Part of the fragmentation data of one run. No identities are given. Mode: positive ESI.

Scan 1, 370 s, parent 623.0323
high: 540.0037, 623.0319, 477.9858, 558.0148
mid: 475.9893, 393.9620, 455.9827, 413.9709, 415.9663, 331.9418, 541.0053, 351.9510, 289.9293, 457.9785, 353.9456
low: 373.9561, 395.9581, 291.9261, 478.9839, 290.9142, 125.9616, 311.9358

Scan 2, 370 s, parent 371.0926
high: 284.9958, 266.9829
mid: 299.0490, 73.0080, 268.9651, 285.9965, 286.9951, 281.0354, 167.0312, 300.0496, 267.9862, 303.0071, 283.0175, 269.9601, 91.0219, 169.0088, 225.0228
low: 355.0623, 149.0181, 270.9626, 250.9501, 301.0469

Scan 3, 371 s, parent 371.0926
high: 284.9957, 266.9843, 299.0487, 268.9644
mid: 285.9955, 73.0085, 286.9945, 283.0170, 267.9849, 281.0381, 303.0077, 149.0188, 167.0317, 355.0605, 301.0472, 300.0502, 91.0223, 225.0239, 269.9638
low: 169.0111, 250.9475, 270.9617

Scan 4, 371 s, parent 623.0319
high: 540.0036, 623.0311, 477.9842, 558.0138
mid: 393.9631, 475.9897, 455.9826, 331.9426, 415.9653, 413.9694, 541.0043, 351.9493, 457.9794, 289.9281, 353.9444
low: 478.9825, 290.9136, 373.9549, 291.9247, 333.9383, 395.9587, 329.9463

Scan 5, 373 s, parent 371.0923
high: 284.9958, 266.9837, 299.0480
mid: 268.9640, 285.9957, 73.0084, 283.0172, 300.0500, 286.9920, 281.0379, 149.0183, 303.0066, 167.0322, 269.9635, 267.9837, 91.0234, 355.0591, 250.9524, 169.0108, 225.0246, 150.9967
low: 270.9604

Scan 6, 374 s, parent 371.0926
high: 284.9957, 299.0498, 266.9834
mid: 73.0084, 268.9628, 285.9969, 283.0183, 286.9934, 149.0200, 167.0307, 303.0076, 281.0373, 267.9843, 300.0499, 91.0230, 301.0467, 269.9630, 169.0092, 225.0229, 355.0580
low: 270.9575, 265.0006

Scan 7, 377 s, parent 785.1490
high: 785.1504
mid: 194.9804, 523.4689
low: 593.5551, 781.5056, 184.0532, 524.4645, 615.5465, 782.4995, 356.0646, 725.4384, 411.3406, 198.9519, 551.5058, 783.1833

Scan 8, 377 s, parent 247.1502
high: 124.0574, 148.0606
mid: 120.0506, 107.0282, 165.0901, 154.0472, 125.0607, 70.0253
low: 153.0372, 103.0214

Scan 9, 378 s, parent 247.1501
high: 124.0574
mid: 165.0894, 154.0480, 148.0609, 120.0500, 107.0270, 98.0261, 153.0385
low: 99.0314, 172.0848

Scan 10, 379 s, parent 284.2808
high: 284.2803
mid: 102.0580, 88.0404
low: 116.0765, 172.1469, 130.0955, 158.1317, 200.1826, 83.0478, 186.1592, 74.0203, 214.1945, 97.0661, 69.0318, 125.0660, 144.1125, 85.0641, 109.0707

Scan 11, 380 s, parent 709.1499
high: 709.1492
low: 537.4820, 523.4711, 538.4954, 357.0589, 299.0508, 224.0449, 524.4741, 281.0347, 355.0568, 225.0268, 361.0234, 223.0430, 311.2888, 707.1610, 356.0684, 707.3773, 299.2493, 381.2931, 360.0229, 539.4853

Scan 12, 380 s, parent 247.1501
high: 124.0568
mid: 148.0607, 120.0508, 165.0900, 154.0491, 107.0301, 153.0375
low: 103.0210, 189.0982, 98.0253, 83.0228

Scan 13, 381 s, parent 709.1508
high: 709.1501
low: 537.4841, 223.0453, 523.4660, 381.2872, 299.0479, 357.0590, 311.2841, 355.0601, 707.1849, 353.2590, 691.1522, 524.4757, 301.0419, 356.0555, 535.4692, 71.0462, 692.1364, 431.0737, 374.0970, 225.0243, 358.0571

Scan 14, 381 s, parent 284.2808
high: 284.2815
mid: 102.0578, 88.0401, 116.0750
low: 158.1267, 130.0947, 135.0898

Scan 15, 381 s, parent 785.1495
high: 785.1494
mid: 194.9809, 523.4707
low: 593.5491, 551.4960, 767.1338, 783.1735, 416.0328, 355.0607, 524.4799, 299.0495, 552.4962, 357.0549, 417.0189, 356.0605, 615.5317, 781.4803

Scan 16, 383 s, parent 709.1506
high: 709.1489
mid: 537.4847
low: 523.4733, 538.4896, 357.0568, 381.2886, 707.1731, 431.0750, 311.2847, 184.0502, 223.0505, 524.4749, 706.5120

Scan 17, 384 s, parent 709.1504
high: 709.1519
mid: 523.4696, 705.5134, 537.4836
low: 707.1655, 538.4849, 357.0508, 382.2936, 707.3607, 223.0436, 706.5258, 524.4719, 311.2850, 125.1029, 341.2607, 361.0214, 353.2572, 355.0613, 85.0650, 707.5117, 299.2409, 539.4960

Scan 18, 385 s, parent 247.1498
high: 124.0571
mid: 148.0606, 120.0499, 154.0479, 165.0887, 98.0256, 107.0276, 125.0589
low: 70.0272, 126.0482, 181.0731, 189.0941

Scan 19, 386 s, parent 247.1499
high: 124.0570, 148.0608
mid: 154.0476, 120.0506, 107.0289, 165.0872, 125.0619
low: 98.0263, 172.0877, 83.0223

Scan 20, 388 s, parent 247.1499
high: 124.0571
mid: 148.0599, 120.0499, 154.0478, 125.0595, 165.0874, 107.0287
low: 172.0881, 153.0397, 189.0924

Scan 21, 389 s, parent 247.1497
high: 124.0572
mid: 148.0599, 120.0491, 154.0478, 107.0268, 98.0272, 165.0870
low: 125.0597, 108.0317

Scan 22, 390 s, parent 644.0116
high: 283.2505, 284.2511
mid: 255.2152, 311.2815, 641.5923, 256.2195, 312.2873, 640.5892
low: 644.0087

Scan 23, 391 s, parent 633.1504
high: 633.1501
mid: 357.0582, 223.0447
low: 356.0624, 355.0606, 284.9966, 286.9939, 299.0482, 361.0181, 301.0494, 225.0285, 300.0490, 285.9965, 358.0580, 227.0224, 224.0453, 266.9840, 373.0862, 73.0092, 374.0896, 226.0261, 431.0834

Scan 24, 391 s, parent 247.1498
high: 124.0571, 148.0598
mid: 120.0506, 154.0476, 107.0291, 83.0254
low: 165.0896, 149.0641, 153.0402, 189.0916

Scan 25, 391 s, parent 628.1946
high: 355.0600, 223.0444, 299.0487, 284.9954, 356.0602, 225.0247
mid: 359.0193, 357.0578, 371.0919, 300.0485, 281.0374, 266.9837, 285.9964, 224.0449, 360.0191, 341.0075, 429.0829, 372.0913, 226.0238, 286.9932, 149.0182, 167.0306

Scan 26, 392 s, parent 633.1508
high: 633.1498
mid: 357.0583, 301.0485, 356.0594, 355.0599
low: 223.0455, 299.0498, 284.9955, 225.0280, 286.9933, 358.0576, 224.0460, 361.0165, 300.0504, 285.9953, 227.0219, 73.0083, 373.0915, 359.0194, 268.9807, 226.0263, 360.0184

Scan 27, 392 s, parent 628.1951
high: 355.0600, 299.0486, 223.0451, 284.9959, 356.0610, 225.0247
mid: 359.0189, 357.0579, 371.0921, 300.0497, 266.9831, 285.9958, 281.0366, 224.0459, 360.0182, 73.0086, 301.0462, 167.0312, 429.0827, 341.0069, 372.0919, 149.0182

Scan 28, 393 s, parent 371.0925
high: 284.9950, 266.9838, 299.0485
mid: 268.9640, 285.9942, 73.0089, 300.0490, 286.9940, 281.0350, 283.0179, 303.0062, 267.9853, 91.0223, 167.0296, 269.9684, 301.0439, 74.0108, 169.0095, 282.0332, 149.0195
low: 355.0592, 265.0040

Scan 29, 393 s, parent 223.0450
high: 208.9914, 207.0119, 190.9793
mid: 150.9977, 191.9786, 208.0126, 169.0085, 210.9880, 209.9912, 132.9853, 192.9785
low: 189.0002, 73.0095, 170.9887, 162.9467, 196.9535, 214.9657, 154.9920, 178.9426, 194.9783, 167.0304

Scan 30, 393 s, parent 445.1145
high: 359.0193, 167.0319, 225.0239, 73.0077, 149.0184, 342.9869, 360.0184
mid: 341.0059, 324.9753, 147.0393, 361.0182, 342.0078, 223.0457, 226.0233, 227.0032, 207.0155, 168.0319, 325.9727, 91.0237, 299.0539, 150.0201, 344.9782

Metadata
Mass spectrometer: impact HD
Preparation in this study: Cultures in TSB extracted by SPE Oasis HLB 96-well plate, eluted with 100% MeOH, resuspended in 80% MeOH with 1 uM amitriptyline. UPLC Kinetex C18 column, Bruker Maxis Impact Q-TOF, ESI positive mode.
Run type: pooled QC
Data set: Human Skin Microbiome Isolates
